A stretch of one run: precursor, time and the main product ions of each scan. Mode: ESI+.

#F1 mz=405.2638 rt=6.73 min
picco 346.1866 int. 31
picco 369.2410 int. 44
picco 387.2270 int. 61
picco 405.2692 int. 999

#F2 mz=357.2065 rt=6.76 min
picco 69.0448 int. 48
picco 158.9758 int. 999
picco 255.0076 int. 154
picco 289.0023 int. 584
picco 315.1771 int. 49
picco 325.0684 int. 91
picco 342.0746 int. 86

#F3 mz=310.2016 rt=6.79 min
picco 309.0714 int. 455
picco 310.0680 int. 999
picco 310.0986 int. 65
picco 310.1271 int. 284
picco 310.1796 int. 905
picco 310.2179 int. 278

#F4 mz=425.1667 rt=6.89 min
picco 84.0804 int. 35
picco 173.0651 int. 124
picco 180.0804 int. 39
picco 190.0648 int. 35
picco 191.0755 int. 32
picco 192.0804 int. 443
picco 193.0837 int. 28
picco 207.0913 int. 999
picco 208.0947 int. 54
picco 209.0983 int. 31
picco 235.0974 int. 260
picco 341.1754 int. 21
picco 379.1493 int. 27
picco 379.2956 int. 28

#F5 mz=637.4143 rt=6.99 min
picco 637.4111 int. 999

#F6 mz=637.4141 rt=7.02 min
picco 637.4109 int. 999

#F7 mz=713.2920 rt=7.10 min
picco 72.0864 int. 32
picco 103.0284 int. 33
picco 173.8485 int. 33
picco 275.1245 int. 718
picco 311.0646 int. 32
picco 319.1503 int. 158
picco 337.1614 int. 999
picco 338.1645 int. 80
picco 355.0896 int. 33
picco 381.1851 int. 241
picco 399.1164 int. 135
picco 413.4906 int. 32
picco 417.1275 int. 268
picco 443.1417 int. 99

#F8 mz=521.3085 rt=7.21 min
picco 447.2912 int. 10
picco 448.2950 int. 67
picco 449.2973 int. 21
picco 503.3194 int. 9
picco 521.3081 int. 999

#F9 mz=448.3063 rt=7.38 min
picco 448.3044 int. 999

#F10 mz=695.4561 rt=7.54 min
picco 695.4526 int. 999

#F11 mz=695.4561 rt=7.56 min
picco 695.4524 int. 999
picco 695.6021 int. 28

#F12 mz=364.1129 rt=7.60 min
picco 346.2398 int. 176
picco 364.1119 int. 999

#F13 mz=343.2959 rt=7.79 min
picco 174.1147 int. 999

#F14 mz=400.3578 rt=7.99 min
picco 400.3564 int. 999

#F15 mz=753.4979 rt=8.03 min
picco 753.4943 int. 999
picco 753.6151 int. 28
picco 753.6629 int. 29

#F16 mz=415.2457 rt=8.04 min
picco 414.0421 int. 55
picco 414.1083 int. 97
picco 415.0450 int. 130
picco 415.1115 int. 228
picco 415.2550 int. 999
picco 415.2975 int. 623

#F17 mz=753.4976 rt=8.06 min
picco 753.4948 int. 999

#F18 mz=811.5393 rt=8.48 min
picco 811.5353 int. 999

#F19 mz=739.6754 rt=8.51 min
picco 58.9207 int. 63
picco 200.2310 int. 97
picco 290.2298 int. 52
picco 347.7005 int. 50
picco 415.4905 int. 54
picco 427.2162 int. 179
picco 445.2251 int. 999
picco 463.2323 int. 268
picco 475.2973 int. 55
picco 507.1878 int. 55
picco 720.9714 int. 99

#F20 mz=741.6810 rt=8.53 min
picco 214.2522 int. 999
picco 215.2555 int. 494
picco 216.2588 int. 99
picco 428.3115 int. 165
picco 429.2472 int. 46
picco 429.3135 int. 240
picco 447.2416 int. 44
picco 447.3253 int. 35

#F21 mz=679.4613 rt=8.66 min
picco 679.4573 int. 999

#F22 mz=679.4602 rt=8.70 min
picco 679.4577 int. 999

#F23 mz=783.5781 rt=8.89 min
picco 99.8731 int. 23
picco 123.8697 int. 22
picco 228.2689 int. 67
picco 229.2722 int. 39
picco 319.0826 int. 25
picco 331.2154 int. 71
picco 393.1601 int. 598
picco 411.1712 int. 999
picco 427.3228 int. 23
picco 429.1777 int. 113
picco 429.2288 int. 65
picco 434.1894 int. 82
picco 447.2401 int. 319
picco 465.2488 int. 74

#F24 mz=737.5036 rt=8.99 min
picco 737.4998 int. 999

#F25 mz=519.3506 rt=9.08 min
picco 518.3735 int. 133
picco 519.3482 int. 999

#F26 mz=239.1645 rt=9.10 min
picco 239.0867 int. 149
picco 239.1635 int. 999
picco 239.1993 int. 72

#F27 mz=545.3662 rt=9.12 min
picco 503.3177 int. 5
picco 545.3643 int. 999

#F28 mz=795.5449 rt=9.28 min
picco 795.5406 int. 999
picco 795.7238 int. 26

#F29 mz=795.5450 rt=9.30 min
picco 795.5409 int. 999

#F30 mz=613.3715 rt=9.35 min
picco 613.3682 int. 999

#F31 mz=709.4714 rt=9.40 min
picco 709.4683 int. 999
picco 709.6224 int. 26

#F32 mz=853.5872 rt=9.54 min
picco 853.5818 int. 999
picco 853.7859 int. 28

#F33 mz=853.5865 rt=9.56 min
picco 853.5825 int. 999

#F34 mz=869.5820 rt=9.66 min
picco 311.2917 int. 11
picco 869.5771 int. 999

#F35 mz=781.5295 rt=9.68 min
picco 781.5248 int. 999

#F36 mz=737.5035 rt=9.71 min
picco 737.4998 int. 999
picco 737.6157 int. 35
picco 737.6628 int. 31

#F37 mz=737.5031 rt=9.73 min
picco 737.4995 int. 999
picco 737.6143 int. 31
picco 737.6628 int. 29

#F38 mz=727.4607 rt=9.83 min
picco 727.4571 int. 999
picco 727.6178 int. 28

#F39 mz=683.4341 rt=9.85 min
picco 683.4307 int. 999
picco 683.5303 int. 28
picco 683.5768 int. 31

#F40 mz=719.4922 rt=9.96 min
picco 719.4881 int. 999

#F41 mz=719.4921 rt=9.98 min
picco 677.4472 int. 5
picco 719.4877 int. 999

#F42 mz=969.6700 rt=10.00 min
picco 969.6644 int. 999
picco 969.9120 int. 32

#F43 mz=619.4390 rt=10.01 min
picco 619.4366 int. 999

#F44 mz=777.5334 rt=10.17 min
picco 777.5302 int. 999
picco 777.6526 int. 37
picco 777.7061 int. 33

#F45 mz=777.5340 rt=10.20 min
picco 777.5292 int. 999
picco 777.6525 int. 35
picco 777.7056 int. 33

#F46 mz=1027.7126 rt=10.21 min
picco 1027.7063 int. 999
picco 1027.8910 int. 42
picco 1027.9745 int. 36

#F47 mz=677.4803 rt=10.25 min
picco 677.4774 int. 999

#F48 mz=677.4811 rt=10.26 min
picco 677.4783 int. 999
picco 677.5776 int. 35
picco 677.6221 int. 30

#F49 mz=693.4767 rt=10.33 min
picco 693.4731 int. 999
picco 693.5746 int. 28
picco 693.6224 int. 33

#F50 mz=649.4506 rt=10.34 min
picco 649.4476 int. 999

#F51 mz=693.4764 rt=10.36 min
picco 311.2934 int. 6
picco 693.4742 int. 999

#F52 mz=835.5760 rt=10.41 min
picco 117.8732 int. 9
picco 119.1254 int. 8
picco 127.1605 int. 8
picco 189.2113 int. 9
picco 225.9256 int. 8
picco 286.9682 int. 8
picco 366.7235 int. 8
picco 504.0984 int. 9
picco 581.0224 int. 8
picco 646.4361 int. 8
picco 693.4677 int. 8
picco 781.5017 int. 9
picco 802.5737 int. 8
picco 835.5721 int. 999

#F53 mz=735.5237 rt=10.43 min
picco 735.5211 int. 999

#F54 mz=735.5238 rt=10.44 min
picco 735.5200 int. 999

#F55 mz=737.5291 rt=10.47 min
picco 735.5205 int. 839
picco 737.5257 int. 999

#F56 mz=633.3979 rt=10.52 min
picco 615.3842 int. 16
picco 616.3870 int. 10
picco 633.3926 int. 999

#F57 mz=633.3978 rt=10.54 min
picco 615.3838 int. 5
picco 633.3910 int. 999

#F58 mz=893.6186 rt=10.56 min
picco 156.1024 int. 11
picco 158.0620 int. 12
picco 173.0686 int. 11
picco 190.0765 int. 11
picco 223.9361 int. 11
picco 364.1006 int. 16
picco 456.5475 int. 11
picco 456.7784 int. 11
picco 462.8087 int. 10
picco 760.2412 int. 13
picco 837.2307 int. 13
picco 851.5527 int. 39
picco 852.5544 int. 21
picco 893.6133 int. 999

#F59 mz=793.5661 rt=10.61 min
picco 793.5620 int. 999

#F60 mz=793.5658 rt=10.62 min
picco 793.5619 int. 999

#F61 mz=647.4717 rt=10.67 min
picco 647.4693 int. 999

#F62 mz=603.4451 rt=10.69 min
picco 603.4429 int. 999

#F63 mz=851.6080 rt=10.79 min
picco 851.6030 int. 999
picco 851.8072 int. 28

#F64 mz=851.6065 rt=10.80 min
picco 851.6030 int. 999
picco 851.7407 int. 36
picco 851.8065 int. 38

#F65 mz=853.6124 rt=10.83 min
picco 851.6037 int. 999
picco 851.7422 int. 33
picco 851.8071 int. 36
picco 853.6094 int. 649

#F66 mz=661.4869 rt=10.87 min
picco 661.4842 int. 999

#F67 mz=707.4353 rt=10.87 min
picco 311.2937 int. 13
picco 689.4179 int. 10
picco 690.4145 int. 6
picco 707.4304 int. 999

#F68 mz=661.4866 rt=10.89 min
picco 661.4838 int. 999

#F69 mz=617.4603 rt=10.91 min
picco 617.4582 int. 999

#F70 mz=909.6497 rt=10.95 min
picco 909.6450 int. 999
picco 909.7973 int. 34
picco 909.8705 int. 33

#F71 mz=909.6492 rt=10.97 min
picco 909.6454 int. 999
picco 909.7963 int. 48
picco 909.8699 int. 38

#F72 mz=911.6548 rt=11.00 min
picco 909.6448 int. 999
picco 909.7974 int. 33
picco 909.8698 int. 34
picco 911.6506 int. 562

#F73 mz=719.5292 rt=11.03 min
picco 719.5253 int. 999

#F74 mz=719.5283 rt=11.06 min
picco 719.5257 int. 999

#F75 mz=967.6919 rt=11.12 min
picco 967.6865 int. 999
picco 967.8589 int. 32
picco 967.9318 int. 35

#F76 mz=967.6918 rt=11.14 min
picco 967.6863 int. 999
picco 967.8557 int. 38
picco 967.9324 int. 40

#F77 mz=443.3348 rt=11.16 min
picco 442.3580 int. 100
picco 443.3332 int. 999

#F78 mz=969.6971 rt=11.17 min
picco 967.6866 int. 999
picco 967.8550 int. 40
picco 967.9327 int. 41
picco 969.6924 int. 586

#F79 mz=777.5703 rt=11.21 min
picco 777.5667 int. 999
picco 777.6890 int. 29

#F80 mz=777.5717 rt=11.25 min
picco 777.5665 int. 999
picco 777.6902 int. 39
picco 777.7431 int. 37

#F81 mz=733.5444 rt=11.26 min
picco 733.5408 int. 999
picco 733.7029 int. 29

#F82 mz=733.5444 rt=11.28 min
picco 733.5412 int. 999

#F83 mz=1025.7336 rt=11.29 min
picco 1025.7281 int. 999
picco 1025.9951 int. 32

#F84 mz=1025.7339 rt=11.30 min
picco 1025.7288 int. 999
picco 1025.9191 int. 29
picco 1025.9960 int. 32

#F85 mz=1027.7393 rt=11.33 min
picco 1025.7284 int. 999
picco 1025.9098 int. 46
picco 1025.9962 int. 45
picco 1027.7339 int. 515

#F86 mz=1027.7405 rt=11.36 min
picco 1025.7278 int. 999
picco 1025.9086 int. 43
picco 1025.9949 int. 41
picco 1027.7332 int. 629

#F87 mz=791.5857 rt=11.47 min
picco 76.0750 int. 8
picco 91.8657 int. 8
picco 106.1076 int. 9
picco 120.0311 int. 11
picco 177.0085 int. 9
picco 217.1140 int. 9
picco 247.9524 int. 10
picco 248.7552 int. 9
picco 274.0117 int. 10
picco 325.1581 int. 11
picco 372.8563 int. 9
picco 385.0053 int. 9
picco 574.5944 int. 10
picco 791.5817 int. 999

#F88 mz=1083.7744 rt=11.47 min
picco 206.8089 int. 5
picco 357.1427 int. 5
picco 487.3200 int. 5
picco 581.4793 int. 6
picco 791.0883 int. 5
picco 1018.6645 int. 6
picco 1083.7693 int. 999

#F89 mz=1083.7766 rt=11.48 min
picco 270.0042 int. 6
picco 940.6322 int. 6
picco 1083.7690 int. 999

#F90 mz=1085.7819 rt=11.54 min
picco 1083.7697 int. 999
picco 1083.9695 int. 42
picco 1084.0574 int. 39
picco 1085.7751 int. 575

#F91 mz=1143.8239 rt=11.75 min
picco 1141.8107 int. 999
picco 1142.0255 int. 50
picco 1142.1263 int. 46
picco 1143.8169 int. 550

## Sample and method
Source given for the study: environmental samples
Instrument: LTQ Orbitrap Elite
Study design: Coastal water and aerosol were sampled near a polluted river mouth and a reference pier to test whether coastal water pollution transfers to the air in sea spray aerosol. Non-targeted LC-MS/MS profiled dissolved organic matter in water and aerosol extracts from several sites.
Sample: extract: PPL solid-phase extraction; material: seawater or river water; latitude and longitude as deposited: 32.55 N, 117.08 W; method: LC-MS/MS positive mode, LTQ Orbitrap Elite; setting: river water (Tijuana River); site: Tijuana River
Data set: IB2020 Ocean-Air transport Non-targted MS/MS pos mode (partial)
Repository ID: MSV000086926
